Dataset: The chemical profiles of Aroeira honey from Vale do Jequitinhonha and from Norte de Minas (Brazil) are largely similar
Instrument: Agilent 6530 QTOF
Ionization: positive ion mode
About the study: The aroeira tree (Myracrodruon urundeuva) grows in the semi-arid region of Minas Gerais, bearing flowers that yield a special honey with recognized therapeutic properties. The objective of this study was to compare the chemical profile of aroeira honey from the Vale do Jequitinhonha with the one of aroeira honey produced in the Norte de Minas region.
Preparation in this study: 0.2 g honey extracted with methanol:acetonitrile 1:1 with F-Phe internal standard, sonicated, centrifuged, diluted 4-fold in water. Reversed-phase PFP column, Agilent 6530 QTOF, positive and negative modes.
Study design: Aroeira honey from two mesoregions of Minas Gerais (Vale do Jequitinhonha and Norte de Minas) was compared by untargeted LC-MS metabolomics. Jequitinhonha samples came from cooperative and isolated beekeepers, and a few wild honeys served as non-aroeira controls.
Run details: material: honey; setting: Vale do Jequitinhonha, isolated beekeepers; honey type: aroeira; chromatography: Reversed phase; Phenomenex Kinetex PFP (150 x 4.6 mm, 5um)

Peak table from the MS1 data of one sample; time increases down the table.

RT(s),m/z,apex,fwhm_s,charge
218,156.958,8.2e2,12,-
219,238.072,1.8e3,12,-
219,441.805,1.3e3,3,-
219,120.907,1.0e3,24,-
219,106.973,1.2e3,12,-
219,241.028,8.7e2,2,-
219,383.149,8.5e2,14,-
220,174.992,1.3e3,22,-
220,137.047,1.2e3,7,-
220,198.929,8.6e2,7,-
220,314.084,3.0e3,11,1
220,297.241,1.4e3,5,-
220,134.941,1.4e3,7,-
221,130.050,2.8e3,9,-
221,100.956,1.4e3,19,-
221,297.237,1.2e3,7,-
221,256.083,1.2e3,8,-
221,234.149,1.5e3,11,-
221,180.975,1.1e3,12,-
221,204.055,1.1e3,5,-
221,154.974,8.9e2,13,-
221,150.112,8.8e2,11,-
222,238.069,1.6e3,8,-
222,441.801,1.2e3,5,-
222,110.072,1.7e3,4,-
222,353.302,9.1e2,4,-
223,274.092,9.5e2,16,-
224,219.047,1.3e3,13,-
224,122.053,1.2e3,4,-
224,124.962,8.5e2,3,-
224,419.314,1.3e3,17,-
224,132.101,9.3e2,3,-
225,204.058,1.1e3,9,-
225,241.945,1.7e3,7,-
225,121.099,8.5e2,8,-
227,161.062,1.2e3,3,-
227,141.958,1.3e3,11,-
227,301.193,1.1e3,3,-
227,145.048,9.2e2,11,-
227,168.953,9.0e2,10,-
228,207.031,1.1e3,9,-
228,198.931,1.0e3,7,-
228,140.956,2.3e3,31,-
228,297.240,1.4e3,9,-
229,151.028,8.9e2,4,-
229,116.071,1.6e3,15,-
229,381.094,8.9e2,7,-
230,179.069,8.9e2,12,-
231,114.948,1.2e3,8,-
231,275.112,9.5e2,12,-
231,243.942,9.4e2,20,-
232,122.948,9.1e2,8,-
232,180.973,8.9e2,3,-
232,113.034,1.2e3,11,-
233,234.151,1.0e3,5,-
233,168.950,9.4e2,8,-
233,132.103,8.3e2,13,-
234,141.003,1.5e3,48,-
234,316.994,1.4e3,14,-
234,311.138,1.1e3,8,-
234,181.984,8.9e2,11,-
234,115.039,8.8e2,26,-
234,122.056,1.1e3,9,-
234,107.070,1.1e3,7,-
234,381.099,1.0e3,5,-
234,113.031,9.5e2,12,-
234,167.997,8.8e2,6,-
234,527.156,8.6e2,21,-
234,250.087,8.2e2,5,-
235,213.185,8.3e2,6,-
235,244.940,1.7e3,6,-
236,121.029,2.7e3,43,-
236,216.120,9.3e2,6,-
236,102.128,1.2e3,16,-
236,297.239,1.2e3,8,-
236,301.199,1.0e3,7,-
237,297.241,1.0e3,4,-
237,129.102,8.7e2,4,-
237,233.137,8.6e2,6,-
237,441.298,1.1e3,29,-
237,273.185,9.1e2,15,-
238,137.047,1.9e3,4,-
238,170.995,1.3e3,24,-
239,219.048,1.4e3,9,-
239,126.950,9.1e2,3,-
239,204.059,8.4e2,6,-
239,329.172,1.3e3,18,-
239,441.800,1.1e3,21,2
240,414.267,1.2e3,7,-
240,140.985,9.7e2,6,-
240,142.948,1.2e3,24,-
240,309.127,1.2e3,7,-
240,234.907,8.8e2,7,-
240,120.081,8.6e2,10,-
242,381.100,9.3e2,13,-
242,113.060,9.5e2,6,-
242,180.976,8.6e2,11,-
243,193.930,1.5e3,42,-
243,110.009,1.5e3,8,-
243,105.034,1.1e3,10,-
